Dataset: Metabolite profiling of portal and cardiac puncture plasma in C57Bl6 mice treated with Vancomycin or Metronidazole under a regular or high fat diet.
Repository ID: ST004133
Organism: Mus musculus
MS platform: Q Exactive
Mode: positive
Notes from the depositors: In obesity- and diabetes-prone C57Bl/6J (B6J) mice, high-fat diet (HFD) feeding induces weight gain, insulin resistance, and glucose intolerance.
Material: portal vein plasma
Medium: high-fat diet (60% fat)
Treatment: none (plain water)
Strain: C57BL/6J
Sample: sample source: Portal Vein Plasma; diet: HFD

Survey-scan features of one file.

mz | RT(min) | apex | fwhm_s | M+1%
546.162 | 6.20 | 2.9e5 | 2 | -
232.062 | 6.20 | 2.1e6 | 3 | -
343.121 | 6.20 | 1.4e6 | 2 | -
354.135 | 6.20 | 6.9e5 | 2 | -
398.161 | 6.20 | 3.9e5 | 1 | -
543.236 | 6.21 | 2.8e6 | 3 | 22
247.080 | 6.21 | 6.3e5 | 2 | -
208.048 | 6.22 | 1.0e6 | 1 | -
171.148 | 6.22 | 5.9e5 | 2 | -
118.064 | 6.23 | 2.1e6 | 2 | -
159.934 | 6.23 | 1.7e6 | 4 | -
78.045 | 6.23 | 1.6e6 | 3 | -
417.128 | 6.23 | 3.0e6 | 3 | -
246.071 | 6.23 | 8.8e5 | 5 | -
144.080 | 6.24 | 1.6e6 | 2 | -
639.739 | 6.24 | 1.4e6 | 2 | -
188.021 | 6.24 | 9.9e5 | 3 | -
107.048 | 6.24 | 6.9e5 | 1 | -
159.935 | 6.24 | 1.8e6 | 3 | -
77.037 | 6.24 | 1.7e6 | 2 | -
331.066 | 6.24 | 1.5e6 | 3 | -
123.060 | 6.24 | 7.2e5 | 3 | -
204.355 | 6.24 | 6.7e5 | 4 | -
159.994 | 6.24 | 6.2e5 | 5 | -
91.053 | 6.25 | 6.8e5 | 3 | -
159.875 | 6.25 | 6.1e5 | 4 | -
103.053 | 6.26 | 2.7e6 | 1 | -
230.083 | 6.26 | 2.9e6 | 3 | -
454.075 | 6.27 | 2.3e6 | 2 | -
773.070 | 6.27 | 9.8e5 | 3 | -
121.087 | 6.27 | 1.5e6 | 1 | -
581.085 | 6.27 | 9.9e5 | 2 | -
108.011 | 6.29 | 2.8e6 | 4 | -
523.045 | 6.29 | 1.4e6 | 3 | -
216.084 | 6.29 | 8.4e5 | 19 | -
130.158 | 6.29 | 7.5e5 | 2 | -
127.018 | 6.29 | 1.1e6 | 3 | -
143.048 | 6.29 | 9.8e5 | 3 | -
378.044 | 6.29 | 5.7e5 | 1 | -
751.087 | 6.29 | 5.3e5 | 2 | -
466.326 | 6.29 | 4.8e5 | 1 | -
127.021 | 6.30 | 2.6e6 | 3 | -
129.020 | 6.30 | 3.9e5 | 2 | -
309.178 | 6.30 | 4.1e5 | 2 | -
648.056 | 6.30 | 2.5e5 | 1 | -
398.030 | 6.31 | 1.7e6 | 5 | -
130.158 | 6.31 | 8.1e5 | 7 | -
333.124 | 6.31 | 7.8e5 | 3 | -
252.033 | 6.31 | 4.5e5 | 2 | -
343.121 | 6.31 | 2.6e5 | 2 | -
485.305 | 6.31 | 2.6e5 | 2 | -
254.127 | 6.31 | 2.4e5 | 2 | -
171.079 | 6.31 | 2.0e5 | 1 | -
158.026 | 6.31 | 8.6e5 | 22 | -
319.109 | 6.31 | 5.3e5 | 3 | -
142.026 | 6.31 | 2.1e5 | 1 | -
111.091 | 6.31 | 1.8e5 | 2 | -
273.017 | 6.32 | 5.6e5 | 3 | -
239.147 | 6.32 | 4.0e5 | 18 | -
197.091 | 6.32 | 1.8e5 | 1 | -
146.979 | 6.32 | 5.6e5 | 7 | -
286.272 | 6.32 | 4.7e5 | 3 | -
141.000 | 6.32 | 2.9e5 | 5 | -
400.026 | 6.32 | 2.8e5 | 2 | -
80.020 | 6.32 | 2.3e5 | 9 | -
162.075 | 6.32 | 1.9e5 | 2 | -
195.122 | 6.32 | 1.1e6 | 17 | -
80.024 | 6.32 | 5.4e5 | 18 | -
83.060 | 6.32 | 5.3e5 | 18 | -
100.075 | 6.32 | 2.4e5 | 6 | -
391.281 | 6.32 | 2.2e5 | 18 | -
467.295 | 6.32 | 2.2e5 | 3 | -
189.029 | 6.32 | 1.8e5 | 2 | -
503.293 | 6.33 | 1.0e6 | 3 | 17
139.122 | 6.33 | 4.3e5 | 10 | -
169.985 | 6.33 | 8.5e5 | 3 | -
114.091 | 6.33 | 1.9e5 | 4 | -
341.081 | 6.34 | 2.1e5 | 2 | -
196.153 | 6.34 | 1.8e5 | 5 | -
173.164 | 6.34 | 6.0e5 | 3 | 13
143.154 | 6.34 | 2.6e5 | 18 | -
204.040 | 6.35 | 6.5e5 | 7 | -
257.094 | 6.35 | 3.8e5 | 3 | -
240.179 | 6.35 | 2.5e5 | 8 | -
130.060 | 6.35 | 1.7e5 | 10 | -
327.065 | 6.36 | 2.0e6 | 4 | 13
476.304 | 6.36 | 1.4e6 | 3 | -
438.295 | 6.36 | 4.6e5 | 3 | 30
141.065 | 6.36 | 4.1e5 | 3 | -
132.101 | 6.36 | 3.6e5 | 3 | -
173.077 | 6.36 | 2.9e5 | 9 | -
199.041 | 6.36 | 2.2e5 | 3 | -
182.984 | 6.36 | 1.8e5 | 6 | -
102.127 | 6.36 | 1.2e6 | 9 | -
145.169 | 6.36 | 2.6e5 | 6 | -
87.055 | 6.36 | 1.9e5 | 6 | -
477.307 | 6.37 | 2.9e5 | 4 | -
349.119 | 6.37 | 1.7e5 | 3 | -
455.331 | 6.37 | 1.7e5 | 3 | -
151.096 | 6.38 | 5.4e5 | 18 | -
